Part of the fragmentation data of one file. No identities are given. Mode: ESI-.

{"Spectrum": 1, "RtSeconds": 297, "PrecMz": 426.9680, "data": {"426.968": 100}}

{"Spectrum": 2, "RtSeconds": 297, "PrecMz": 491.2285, "data": {"87.009": 71, "491.228": 100}}

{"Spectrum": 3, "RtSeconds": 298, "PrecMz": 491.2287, "data": {"87.009": 22, "491.228": 100}}

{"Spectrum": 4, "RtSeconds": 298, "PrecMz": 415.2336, "data": {"415.234": 100}}

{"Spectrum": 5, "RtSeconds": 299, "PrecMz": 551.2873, "data": {"551.287": 100}}

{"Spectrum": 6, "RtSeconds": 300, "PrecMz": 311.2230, "data": {"267.198": 31, "311.223": 100}}

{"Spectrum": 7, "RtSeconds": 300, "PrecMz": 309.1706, "data": {"309.171": 100}}

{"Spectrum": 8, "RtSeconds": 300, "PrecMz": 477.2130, "data": {"431.208": 28, "477.217": 100}}

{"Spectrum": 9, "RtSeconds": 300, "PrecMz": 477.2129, "data": {"431.207": 31, "477.217": 100}}

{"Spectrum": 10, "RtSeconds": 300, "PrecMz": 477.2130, "data": {"431.208": 74, "477.219": 100}}

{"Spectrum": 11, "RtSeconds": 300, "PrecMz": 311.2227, "data": {"311.223": 100}}

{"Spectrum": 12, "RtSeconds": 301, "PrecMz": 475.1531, "data": {"475.153": 100}}

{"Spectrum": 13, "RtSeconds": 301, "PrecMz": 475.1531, "data": {"475.153": 100}}

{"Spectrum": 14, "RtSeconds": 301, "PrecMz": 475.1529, "data": {"475.152": 100}}

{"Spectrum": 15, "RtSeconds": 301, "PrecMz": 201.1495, "data": {"73.029": 100, "201.150": 31}}

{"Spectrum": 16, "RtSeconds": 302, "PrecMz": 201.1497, "data": {"73.029": 100, "201.150": 32}}

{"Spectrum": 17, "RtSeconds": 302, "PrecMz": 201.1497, "data": {"73.029": 100, "201.150": 22}}

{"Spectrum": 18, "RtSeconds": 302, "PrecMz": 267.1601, "data": {"267.160": 100}}

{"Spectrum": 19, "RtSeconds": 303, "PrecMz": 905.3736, "data": {"905.373": 100}}

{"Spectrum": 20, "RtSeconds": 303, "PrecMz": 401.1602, "data": {"401.160": 100}}

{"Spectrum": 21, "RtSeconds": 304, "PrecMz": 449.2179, "data": {"449.150": 15, "449.216": 100}}

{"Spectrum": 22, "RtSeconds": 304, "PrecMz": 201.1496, "data": {"201.150": 100}}

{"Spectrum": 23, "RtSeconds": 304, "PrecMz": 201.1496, "data": {"73.029": 100, "201.150": 30}}

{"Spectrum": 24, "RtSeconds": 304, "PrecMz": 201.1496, "data": {"73.029": 100, "201.149": 30}}

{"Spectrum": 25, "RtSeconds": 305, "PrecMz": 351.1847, "data": {"96.960": 34, "271.229": 11, "351.183": 100}}

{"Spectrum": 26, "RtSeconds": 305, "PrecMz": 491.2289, "data": {"413.198": 8, "491.229": 100}}

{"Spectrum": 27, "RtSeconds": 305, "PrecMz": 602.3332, "data": {"341.220": 63, "441.308": 27, "566.357": 78, "602.334": 100}}

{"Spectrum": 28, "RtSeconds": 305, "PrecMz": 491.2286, "data": {"413.198": 8, "491.229": 100}}

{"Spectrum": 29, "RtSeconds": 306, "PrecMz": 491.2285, "data": {"491.229": 100}}

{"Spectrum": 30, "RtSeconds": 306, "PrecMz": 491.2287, "data": {"413.197": 8, "491.228": 100}}

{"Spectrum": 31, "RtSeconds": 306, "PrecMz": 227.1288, "data": {"227.129": 100}}

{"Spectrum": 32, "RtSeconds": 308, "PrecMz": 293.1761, "data": {"71.014": 8, "127.077": 3, "136.090": 5, "177.092": 7, "192.116": 13, "193.160": 4, "205.124": 9, "207.140": 5, "220.147": 63, "221.155": 100, "235.134": 3, "236.106": 62, "293.176": 17}}

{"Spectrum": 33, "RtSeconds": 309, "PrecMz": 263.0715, "data": {"191.087": 100, "263.072": 57}}

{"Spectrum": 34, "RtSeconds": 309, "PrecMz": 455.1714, "data": {"117.020": 10, "311.166": 12, "355.155": 18, "367.192": 30, "411.182": 22, "455.168": 100}}

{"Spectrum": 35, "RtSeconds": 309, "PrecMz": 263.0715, "data": {"191.087": 96, "263.071": 100}}

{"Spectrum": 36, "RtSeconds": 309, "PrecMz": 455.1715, "data": {"117.019": 26, "311.165": 27, "355.155": 49, "367.191": 74, "411.181": 37, "455.167": 100}}

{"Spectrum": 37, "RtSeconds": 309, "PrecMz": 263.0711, "data": {"191.087": 97, "263.071": 100}}

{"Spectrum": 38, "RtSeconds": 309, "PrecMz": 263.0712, "data": {"191.087": 100, "263.072": 58}}

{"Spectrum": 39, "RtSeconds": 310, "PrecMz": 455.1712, "data": {"117.019": 8, "311.165": 10, "355.155": 17, "367.192": 26, "411.181": 18, "455.169": 100}}

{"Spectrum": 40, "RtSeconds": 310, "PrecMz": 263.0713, "data": {"263.071": 100}}

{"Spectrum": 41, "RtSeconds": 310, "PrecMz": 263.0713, "data": {"191.087": 94, "263.071": 100}}

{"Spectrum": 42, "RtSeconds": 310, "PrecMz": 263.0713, "data": {"191.087": 98, "263.072": 100}}

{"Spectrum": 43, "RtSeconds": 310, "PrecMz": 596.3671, "data": {"596.367": 100}}

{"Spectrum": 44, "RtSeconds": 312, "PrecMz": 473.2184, "data": {"431.208": 100, "473.218": 45}}

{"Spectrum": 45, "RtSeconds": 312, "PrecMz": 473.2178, "data": {"473.218": 100}}

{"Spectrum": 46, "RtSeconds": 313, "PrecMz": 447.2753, "data": {"208.074": 12, "447.275": 100}}

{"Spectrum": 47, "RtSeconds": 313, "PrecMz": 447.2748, "data": {"208.074": 12, "447.274": 100}}

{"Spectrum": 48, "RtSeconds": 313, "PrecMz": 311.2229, "data": {"293.212": 18, "311.223": 100}}

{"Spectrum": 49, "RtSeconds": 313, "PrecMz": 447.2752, "data": {"208.074": 12, "447.275": 100}}

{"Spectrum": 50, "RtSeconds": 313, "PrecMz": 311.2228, "data": {"311.223": 100}}

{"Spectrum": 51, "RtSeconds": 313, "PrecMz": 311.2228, "data": {"293.212": 21, "311.223": 100}}
